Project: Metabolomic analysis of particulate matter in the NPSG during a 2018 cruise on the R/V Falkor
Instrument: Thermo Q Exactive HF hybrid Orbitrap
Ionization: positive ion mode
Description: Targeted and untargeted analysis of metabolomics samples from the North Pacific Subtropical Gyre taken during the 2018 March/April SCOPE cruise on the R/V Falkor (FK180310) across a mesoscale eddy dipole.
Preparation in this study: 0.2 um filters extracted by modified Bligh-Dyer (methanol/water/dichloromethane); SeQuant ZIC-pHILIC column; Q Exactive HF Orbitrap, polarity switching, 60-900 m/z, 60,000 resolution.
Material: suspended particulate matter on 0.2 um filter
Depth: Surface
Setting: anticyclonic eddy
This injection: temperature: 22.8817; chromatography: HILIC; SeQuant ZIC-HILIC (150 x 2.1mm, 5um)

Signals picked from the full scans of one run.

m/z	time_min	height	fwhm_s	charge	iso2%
157.029	12.15	5.1e4	60	-	-
167.143	12.15	4.4e4	11	-	-
396.037	12.15	4.2e4	15	-	-
264.181	12.15	4.1e4	16	-	-
191.107	12.18	5.5e4	10	-	-
236.953	12.20	1.0e5	174	-	-
95.050	12.20	7.6e4	20	-	-
203.092	12.20	4.4e4	58	-	-
115.095	12.20	3.9e4	13	-	-
237.987	12.21	3.1e5	187	-	-
196.097	12.21	4.1e4	51	-	-
422.239	12.21	3.8e4	9	-	-
294.155	12.23	4.1e4	23	-	-
142.048	12.23	3.9e4	12	-	-
140.021	12.24	8.0e4	182	-	-
228.159	12.24	4.1e4	33	-	-
165.064	12.26	8.6e4	31	-	-
246.134	12.26	4.7e4	51	-	-
179.054	12.26	4.0e4	42	-	-
183.036	12.29	5.3e4	11	-	-
240.986	12.29	4.3e4	12	-	-
187.144	12.29	3.9e4	5	-	-
143.030	12.31	1.0e5	39	-	-
284.988	12.31	4.4e4	18	-	-
308.991	12.31	4.2e4	8	-	-
396.037	12.31	4.0e4	14	-	-
83.086	12.31	4.0e4	19	-	-
143.067	12.32	6.1e4	80	-	-
137.060	12.32	5.3e4	102	-	-
338.217	12.32	5.3e4	49	-	-
96.089	12.32	4.9e4	32	-	-
90.055	12.32	4.4e4	55	-	-
244.191	12.32	4.0e4	15	-	-
199.006	12.34	7.4e4	132	-	-
272.186	12.34	3.9e4	30	-	-
122.689	12.37	4.2e4	12	-	-
91.543	12.38	5.3e4	24	-	-
173.993	12.38	5.1e4	107	-	-
85.065	12.40	5.5e4	34	-	-
125.020	12.41	8.6e4	50	-	-
83.038	12.41	5.3e4	74	-	-
118.035	12.43	1.8e5	156	-	-
83.536	12.43	6.0e4	33	-	-
114.956	12.43	4.8e4	58	-	-
216.006	12.44	4.3e4	7	-	-
177.055	12.44	4.3e4	26	-	-
220.118	12.44	4.2e4	28	-	-
167.047	12.46	1.2e5	192	-	-
112.062	12.47	4.4e4	8	-	-
190.957	12.47	4.0e4	15	-	-
184.105	12.47	4.0e4	11	-	-
157.980	12.49	4.7e4	75	-	-
224.128	12.49	4.4e4	11	-	-
185.154	12.49	4.2e4	75	-	-
182.024	12.50	6.2e4	48	-	-
160.097	12.50	4.5e4	35	-	-
137.133	12.50	4.0e4	10	-	-
122.072	12.50	3.9e4	7	-	-
161.014	12.52	4.8e4	24	-	-
261.133	12.52	4.2e4	24	-	-
161.133	12.52	3.9e4	13	-	-
152.047	12.55	4.7e4	20	-	-
108.081	12.55	4.0e4	28	-	-
141.000	12.55	3.9e4	12	-	-
140.107	12.55	3.9e4	16	-	-
183.036	12.56	4.5e4	9	-	-
313.164	12.56	4.0e4	19	-	-
432.259	12.56	3.9e4	7	-	-
327.180	12.58	4.2e4	8	-	-
143.154	12.58	4.2e4	25	-	-
232.191	12.59	4.4e4	15	-	-
199.181	12.59	4.0e4	15	-	-
172.116	12.59	3.8e4	16	-	-
182.078	12.61	5.9e4	126	-	-
360.202	12.62	5.1e4	31	-	-
157.134	12.62	4.6e4	15	-	-
216.123	12.62	3.8e4	5	-	-
95.049	12.64	8.1e4	39	-	-
240.998	12.64	4.6e4	21	-	-
398.994	12.64	4.5e4	28	-	-
176.026	12.65	5.0e4	34	-	-
374.217	12.65	4.7e4	70	-	-
101.985	12.65	4.7e4	41	-	-
153.033	12.67	6.8e4	177	-	-
274.201	12.67	3.8e4	12	-	-
216.086	12.68	5.8e4	211	-	-
144.052	12.68	4.9e4	10	-	-
126.035	12.68	4.6e4	20	-	-
232.118	12.68	4.1e4	16	-	-
360.238	12.70	4.9e4	94	-	-
232.191	12.70	4.4e4	6	-	-
159.117	12.70	4.1e4	9	-	-
136.076	12.70	4.1e4	25	-	-
318.112	12.71	4.8e4	11	-	-
178.963	12.71	4.4e4	13	-	-
115.557	12.73	4.5e4	4	-	-
147.984	12.76	5.6e4	87	-	-
98.995	12.76	5.1e4	38	-	-
182.165	12.76	5.1e4	34	-	-
332.170	12.76	4.6e4	14	-	-
315.180	12.76	4.5e4	35	-	-
165.064	12.78	8.6e4	5	-	-
63.064	12.79	1.3e5	85	-	-
118.123	12.79	5.8e4	131	-	-
378.249	12.79	4.4e4	22	-	-
173.117	12.79	4.1e4	8	-	-
272.149	12.79	3.9e4	34	-	-
231.983	12.81	9.5e4	158	-	-
152.036	12.81	5.4e4	71	-	-
318.228	12.82	4.0e4	14	-	-
282.970	12.84	1.1e5	5	-	-
83.050	12.84	4.4e4	83	-	-
223.945	12.85	6.8e4	5	-	-
112.051	12.85	4.7e4	85	-	-
348.967	12.87	2.3e5	10	1	32
158.154	12.87	8.6e4	46	-	-
473.959	12.87	7.7e4	7	-	-
209.048	12.87	7.4e4	77	-	-
244.975	12.87	7.4e4	6	-	-
243.978	12.87	6.7e4	4	-	-
299.981	12.87	6.5e4	9	-	-
285.030	12.87	5.9e4	72	-	-
390.212	12.87	5.1e4	26	-	-
183.138	12.87	4.9e4	86	-	-
165.127	12.87	4.9e4	5	-	-
154.123	12.87	4.6e4	31	-	-
140.082	12.87	4.1e4	28	-	-
227.212	12.87	3.9e4	37	-	-
112.076	12.88	2.3e5	385	-	-
304.978	12.88	9.5e4	8	-	-
285.005	12.88	8.2e4	9	-	-
258.955	12.88	8.1e4	17	-	-
235.913	12.88	6.8e4	501	-	-
229.107	12.88	5.0e4	48	-	-
214.144	12.88	4.9e4	32	-	-
325.201	12.88	4.4e4	15	-	-
130.159	12.90	1.1e5	25	-	-
233.915	12.90	8.5e4	368	-	-
266.007	12.90	6.4e4	21	-	-
184.105	12.90	5.3e4	19	-	-
153.127	12.90	5.0e4	35	-	-
310.310	12.90	5.0e4	23	-	-
196.133	12.90	4.7e4	45	-	-
167.143	12.90	4.6e4	14	-	-
225.112	12.91	1.5e5	13	-	-
163.968	12.91	5.8e4	14	-	-
241.155	12.91	5.7e4	38	-	-
142.123	12.91	5.3e4	36	-	-
210.113	12.91	4.9e4	53	-	-
179.143	12.91	4.7e4	16	-	-
175.112	12.91	4.4e4	25	-	-
397.915	12.93	8.4e4	55	-	-
241.107	12.93	6.4e4	37	-	-
178.123	12.93	5.2e4	53	-	-
424.895	12.93	5.1e4	6	-	-
96.045	12.93	4.5e4	5	-	-
274.274	12.96	6.8e4	65	-	-
205.994	12.96	4.7e4	18	-	-
122.547	12.97	1.1e5	46	-	-
161.096	12.97	6.3e4	15	-	-
75.100	12.97	5.3e4	14	-	-
182.045	12.99	5.7e4	20	-	-
149.060	12.99	5.3e4	33	-	-
367.971	13.00	2.7e5	39	-	-
685.828	13.00	8.5e4	33	-	-
206.991	13.00	6.7e4	18	-	-
714.949	13.00	6.2e4	7	-	-
463.925	13.00	6.1e4	23	-	-
249.185	13.00	5.1e4	10	-	-
684.831	13.00	4.7e4	18	-	-
161.970	13.02	3.5e5	58	-	-
179.981	13.02	2.8e5	56	-	-
700.866	13.02	2.5e5	41	1	-
482.966	13.02	2.2e5	38	-	-
568.836	13.02	1.7e5	31	-	-
449.900	13.02	1.2e5	27	-	-
195.959	13.02	1.0e5	59	-	-
499.824	13.02	8.6e4	57	-	-
83.038	13.02	8.3e4	42	-	-
235.938	13.02	7.9e4	33	-	-
798.823	13.02	7.9e4	29	-	-
816.949	13.02	7.8e4	21	-	-
817.947	13.02	7.7e4	18	-	-
322.934	13.02	7.3e4	62	-	-
232.991	13.03	2.1e5	26	-	-
472.879	13.03	2.0e5	44	-	-
369.943	13.03	1.7e5	30	-	-
535.507	13.03	1.7e5	15	1	-
220.024	13.03	1.6e5	48	-	-
395.950	13.03	1.3e5	37	-	-
611.860	13.03	1.2e5	27	-	-
678.887	13.03	1.1e5	29	-	-
570.833	13.03	8.8e4	38	-	-
197.992	13.03	8.2e4	56	-	-
253.949	13.03	6.2e4	19	-	-
596.997	13.03	5.7e4	15	-	-
98.069	13.03	4.7e4	5	-	-
597.959	13.05	2.1e5	38	-	-
364.013	13.05	1.6e5	24	-	-
880.488	13.05	1.5e5	15	-	-
250.026	13.05	1.5e5	25	-	-
461.928	13.05	1.3e5	41	-	-
345.989	13.05	1.2e5	25	-	-
610.863	13.05	8.0e4	11	-	-
699.808	13.05	6.8e4	23	-	-
269.926	13.05	6.6e4	7	-	-
227.310	13.05	5.6e4	15	-	-
680.884	13.05	5.1e4	4	-	-
650.501	13.06	2.8e5	18	-	-
103.051	13.06	2.0e5	32	-	-
512.879	13.06	6.0e4	12	-	-
710.994	13.06	5.9e4	5	-	-
644.458	13.06	5.9e4	11	-	-
702.954	13.08	6.4e4	13	-	-
800.820	13.08	4.6e4	10	-	-
134.025	13.09	1.3e5	29	-	-
254.962	13.09	1.2e5	38	-	-
270.975	13.09	1.2e5	23	-	-
253.965	13.09	9.2e4	37	-	-
178.997	13.09	9.0e4	48	-	-
713.888	13.09	8.7e4	20	-	-
464.877	13.09	8.5e4	29	-	-
690.971	13.09	6.5e4	10	-	-
364.961	13.09	6.1e4	9	-	-
651.000	13.09	5.0e4	7	-	-
407.936	13.11	3.0e5	31	-	-
699.908	13.11	2.9e5	26	-	-
711.892	13.11	2.9e5	27	-	-
765.495	13.11	2.9e5	16	1	27
450.896	13.11	2.3e5	32	-	-
236.985	13.11	2.3e5	51	-	-
460.983	13.11	2.2e5	25	-	-
249.020	13.11	1.7e5	27	-	-
295.987	13.11	1.7e5	24	-	-
651.499	13.11	1.7e5	15	1	-
135.032	13.11	1.6e5	26	-	-
712.953	13.11	1.5e5	37	-	-
817.854	13.11	9.8e4	34	-	-
759.452	13.11	9.4e4	20	-	-
279.961	13.11	9.4e4	42	-	-
760.451	13.11	8.8e4	15	-	-
701.956	13.11	8.1e4	15	-	-
711.992	13.11	7.5e4	15	-	-
765.994	13.11	7.4e4	13	-	-
120.957	13.11	7.2e4	39	-	-
90.526	13.11	6.5e4	25	-	-
823.491	13.11	6.5e4	5	-	-
486.858	13.11	5.2e4	9	-	-
223.012	13.11	4.6e4	7	-	-
370.939	13.12	3.1e5	33	-	-
575.977	13.12	2.5e5	26	-	-
369.955	13.12	2.3e5	25	-	-
609.863	13.12	1.9e5	33	-	-
246.028	13.12	1.4e5	57	-	-
815.858	13.12	1.4e5	37	-	-
814.902	13.12	1.4e5	20	-	-
483.899	13.12	1.3e5	27	-	-
535.895	13.12	1.2e5	29	-	-
563.893	13.12	9.6e4	32	-	-
354.924	13.12	9.5e4	37	-	-
874.446	13.12	8.7e4	16	1	-
625.840	13.12	8.4e4	30	-	-
577.973	13.12	7.9e4	16	-	-
551.873	13.12	7.1e4	37	-	-
626.889	13.12	6.1e4	28	-	-
655.832	13.12	5.7e4	4	-	-
569.837	13.12	5.4e4	17	-	-
112.084	13.12	4.6e4	14	-	-
511.896	13.14	2.7e5	37	1	47
296.972	13.14	2.4e5	34	-	-
881.487	13.14	1.3e5	17	-	-
91.543	13.14	8.5e4	38	-	-
244.975	13.14	7.4e4	6	-	-
295.977	13.15	1.9e5	27	-	-
134.027	13.15	1.3e5	30	-	-
423.899	13.15	1.0e5	48	-	-
827.946	13.15	9.7e4	28	-	-
310.953	13.15	8.0e4	29	-	-
424.895	13.15	5.7e4	26	-	-
147.984	13.15	5.4e4	320	-	-
128.071	13.15	5.1e4	25	-	-
584.913	13.17	2.2e5	30	-	-
111.039	13.17	2.1e5	32	-	-
241.003	13.17	1.6e5	49	-	-
683.830	13.17	1.4e5	30	-	-
497.866	13.17	1.4e5	36	-	-
498.862	13.17	1.1e5	33	-	-
598.893	13.17	1.0e5	29	-	-
826.885	13.17	9.1e4	28	-	-
374.932	13.17	7.9e4	37	-	-
152.107	13.17	6.4e4	9	-	-
381.971	13.17	5.2e4	14	-	-
484.961	13.17	4.6e4	9	-	-
166.098	13.17	4.6e4	7	-	-
73.532	13.18	2.7e5	27	-	-
251.916	13.18	6.3e4	6	-	-
165.051	13.18	5.2e4	10	-	-
510.846	13.20	1.6e5	33	-	-
294.992	13.20	1.0e5	39	-	-
280.958	13.20	9.5e4	49	-	-
584.813	13.20	6.5e4	34	-	-
512.843	13.20	5.1e4	24	-	-
537.893	13.21	6.7e4	23	-	-
199.181	13.21	6.5e4	12	-	-
304.978	13.21	6.4e4	9	-	-
177.054	13.21	6.2e4	29	-	-
151.087	13.21	5.3e4	10	-	-
273.133	13.21	4.3e4	9	-	-
585.876	13.23	2.1e5	46	-	-
587.871	13.23	7.9e4	42	-	-
63.064	13.23	4.9e4	6	-	-
702.861	13.24	1.2e5	38	-	-
655.832	13.24	4.8e4	6	-	-
205.001	13.26	1.2e5	54	-	-
471.883	13.26	1.1e5	46	-	-
247.025	13.26	7.7e4	57	-	-
228.131	13.26	7.5e4	92	-	-
136.112	13.26	6.3e4	117	-	-
278.969	13.27	7.8e4	32	-	-
355.887	13.30	1.0e5	54	-	-
262.034	13.30	1.0e5	52	-	-
422.898	13.32	3.3e5	52	-	-
421.902	13.32	2.5e5	50	-	-
95.546	13.32	8.4e4	58	-	-
213.099	13.33	1.6e5	66	-	-
251.985	13.33	1.2e5	69	-	-
266.006	13.33	8.2e4	45	-	-
264.014	13.33	6.2e4	53	-	-
183.138	13.33	6.0e4	99	-	-
284.295	13.33	5.4e4	14	-	-
177.948	13.38	1.3e5	57	-	-
91.030	13.38	5.1e4	5	-	-
297.170	13.38	4.8e4	17	-	-
184.105	13.38	4.7e4	8	-	-
436.879	13.39	8.5e4	52	-	-
205.998	13.39	6.4e4	14	-	-
174.113	13.39	4.5e4	12	-	-
322.946	13.41	3.2e5	42	-	-
235.950	13.41	3.0e5	37	-	-
179.010	13.41	2.5e5	22	-	-
398.910	13.41	1.3e5	53	-	-
254.973	13.41	7.6e4	34	-	-
486.858	13.41	7.6e4	7	-	-
373.898	13.41	7.5e4	51	-	-
256.264	13.41	6.3e4	64	-	-
299.149	13.41	5.6e4	55	-	-
223.097	13.41	5.3e4	22	-	-
258.134	13.41	4.8e4	16	-	-
225.148	13.41	4.7e4	12	-	-
141.007	13.42	2.4e5	149	-	-
260.149	13.42	1.2e5	54	-	-
209.117	13.42	1.1e5	133	-	-
95.049	13.42	9.6e4	19	-	-
285.170	13.42	7.7e4	117	-	-
341.196	13.42	6.8e4	74	-	-
182.045	13.42	6.6e4	46	-	-
94.066	13.42	6.5e4	312	-	-
168.102	13.42	6.0e4	170	-	-
371.865	13.42	4.1e4	4	-	-
161.096	13.44	5.5e4	195	-	-
112.084	13.45	5.0e4	262	-	-
225.207	13.45	4.8e4	8	-	-
253.180	13.45	4.5e4	6	-	-
199.097	13.47	1.5e5	311	-	-
110.060	13.47	8.6e4	125	-	-
250.128	13.47	7.5e4	106	-	-
241.107	13.47	6.8e4	60	-	-
226.180	13.47	6.5e4	102	-	-
311.185	13.47	5.5e4	77	-	-
209.154	13.47	4.4e4	9	-	-
299.930	13.48	1.1e5	53	-	-
206.991	13.48	7.6e4	37	-	-
379.938	13.48	7.4e4	47	-	-
163.112	13.48	5.9e4	20	-	-
516.851	13.48	5.7e4	33	-	-
172.133	13.48	4.7e4	7	-	-
147.117	13.50	5.4e4	108	-	-
210.113	13.50	5.0e4	88	-	-
191.107	13.50	5.0e4	8	-	-
292.014	13.51	3.4e5	70	-	-
167.071	13.51	9.3e4	67	-	-
211.097	13.51	8.7e4	81	-	-
310.310	13.51	6.4e4	23	-	-
273.133	13.51	5.6e4	19	-	-
177.091	13.51	5.0e4	45	-	-
230.139	13.53	7.7e4	113	-	-
365.958	13.53	7.1e4	62	-	-
95.049	13.54	8.0e4	6	-	-
324.943	13.54	7.3e4	39	-	-
137.060	13.54	5.1e4	14	-	-
83.536	13.56	6.8e4	12	-	-
130.050	13.56	6.1e4	39	-	-
364.962	13.56	6.0e4	38	-	-
91.543	13.56	5.4e4	13	-	-
143.070	13.56	5.1e4	26	-	-
167.143	13.56	4.4e4	5	-	-
350.181	13.56	4.1e4	5	-	-
384.934	13.57	3.5e5	65	-	-
386.931	13.57	1.4e5	43	-	-
283.154	13.57	8.7e4	106	-	-
